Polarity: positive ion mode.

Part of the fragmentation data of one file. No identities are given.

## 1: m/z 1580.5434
210.081 <100>
232.063 <33>
441.137 <17>
211.083 <8>

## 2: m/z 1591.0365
210.081 <100>
232.063 <33>
441.137 <17>
211.083 <8>

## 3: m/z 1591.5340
210.081 <100>
232.063 <33>
441.137 <16>
211.083 <8>

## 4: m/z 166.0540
123.012 <100>
100.076 <90>
88.076 <82>
59.050 <81>
70.066 <79>
144.994 <13>
98.097 <12>
56.050 <11>
86.061 <11>
84.082 <9>
128.108 <8>
102.128 <5>
166.054 <4>
101.080 <3>

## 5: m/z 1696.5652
210.081 <100>
232.063 <33>
441.137 <16>
211.083 <8>

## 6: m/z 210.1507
123.012 <100>
100.076 <90>
88.076 <82>
59.050 <81>
70.066 <79>

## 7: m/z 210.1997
123.012 <100>
100.076 <90>
88.076 <82>
59.050 <81>
70.066 <79>

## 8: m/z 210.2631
123.012 <100>
100.076 <90>
88.076 <82>
59.050 <81>
70.066 <79>

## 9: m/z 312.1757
84.960 <100>
84.082 <35>
155.902 <18>
229.906 <12>
70.066 <9>
185.913 <8>
110.072 <4>

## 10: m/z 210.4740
123.012 <100>
100.076 <90>
88.076 <82>
59.050 <81>
70.066 <79>

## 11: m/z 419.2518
210.081 <100>
232.063 <33>
211.083 <8>

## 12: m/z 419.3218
210.081 <100>
232.063 <33>
211.083 <8>

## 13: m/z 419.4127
210.081 <100>
232.063 <33>
211.083 <8>

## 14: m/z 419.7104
210.081 <100>
232.063 <33>
211.083 <8>

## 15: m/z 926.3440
210.081 <100>
232.063 <33>
441.137 <17>
211.083 <8>

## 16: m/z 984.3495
210.081 <100>
232.063 <33>
441.137 <17>
211.083 <8>

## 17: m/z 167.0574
123.012 <100>
100.076 <92>
59.050 <82>
88.076 <82>
70.066 <80>
144.994 <14>
56.050 <14>
98.097 <13>
86.061 <11>
84.082 <11>
102.128 <11>
128.108 <9>
71.069 <5>
101.080 <3>

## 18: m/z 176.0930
123.012 <100>
70.066 <95>
100.076 <95>
59.050 <84>
88.076 <84>
84.082 <21>
144.994 <15>
98.097 <13>
56.050 <13>
86.061 <12>
128.108 <9>
166.056 <5>
101.079 <4>
71.069 <3>

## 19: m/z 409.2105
102.128 <100>
136.063 <56>
84.082 <51>
72.081 <18>
129.104 <13>
166.056 <12>
268.106 <9>
404.195 <8>
86.097 <8>
71.069 <8>
134.097 <7>
58.066 <6>
112.052 <6>
110.072 <5>
60.052 <5>
84.045 <5>
103.132 <5>
114.065 <4>
82.065 <4>
84.960 <3>

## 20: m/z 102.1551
84.960 <100>
84.081 <27>
68.983 <17>
70.066 <7>
66.020 <6>

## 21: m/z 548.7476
232.063 <100>
233.066 <7>
123.012 <6>
70.066 <5>
100.076 <5>
59.050 <5>
88.076 <5>

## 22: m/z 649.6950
102.128 <100>
136.063 <56>
84.082 <51>
72.081 <18>
463.119 <14>
129.104 <13>
118.087 <9>
86.097 <8>
254.045 <8>
58.066 <6>
112.052 <6>
103.132 <6>
110.072 <5>
60.052 <5>
527.165 <4>
82.065 <4>
84.045 <3>
84.960 <3>

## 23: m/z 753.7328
210.081 <100>

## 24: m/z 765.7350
232.063 <100>
123.012 <6>
70.066 <5>
100.076 <5>
59.050 <5>
88.076 <5>

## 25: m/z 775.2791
210.081 <100>

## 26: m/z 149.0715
70.066 <100>
102.128 <81>
136.063 <72>
84.081 <29>
128.108 <16>
72.081 <15>
98.097 <13>
144.994 <12>
86.061 <10>
56.050 <10>
134.097 <9>
86.097 <8>
110.072 <7>
124.015 <5>
103.132 <4>
71.069 <4>
101.079 <3>
84.045 <3>

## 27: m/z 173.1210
102.128 <100>
136.063 <88>
84.081 <36>
72.081 <19>
129.104 <11>
134.097 <11>
86.097 <9>
118.087 <9>
110.072 <8>
84.045 <7>
152.058 <6>
156.078 <5>
103.132 <5>
71.069 <4>
112.052 <4>
58.066 <4>
116.072 <3>
137.065 <3>

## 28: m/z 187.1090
70.066 <100>
102.128 <81>
136.063 <72>
84.081 <29>
128.108 <16>
72.081 <15>
98.097 <13>
86.061 <10>
56.050 <10>
134.097 <9>
86.097 <8>
118.087 <7>
110.072 <7>
124.015 <5>
152.058 <5>
166.057 <5>
156.078 <4>
103.132 <4>
71.069 <4>
101.079 <3>
84.045 <3>

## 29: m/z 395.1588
210.081 <100>
232.063 <47>
211.084 <6>
70.066 <4>
123.012 <4>
100.076 <4>
88.076 <3>
59.050 <3>
233.066 <3>

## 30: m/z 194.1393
70.066 <100>
123.012 <89>
100.076 <87>
102.128 <81>
59.050 <77>
88.076 <77>
136.063 <72>
84.081 <29>
128.108 <16>
56.050 <15>
72.081 <15>
98.097 <13>
86.061 <12>
144.994 <12>
134.097 <9>
86.097 <8>
110.072 <7>
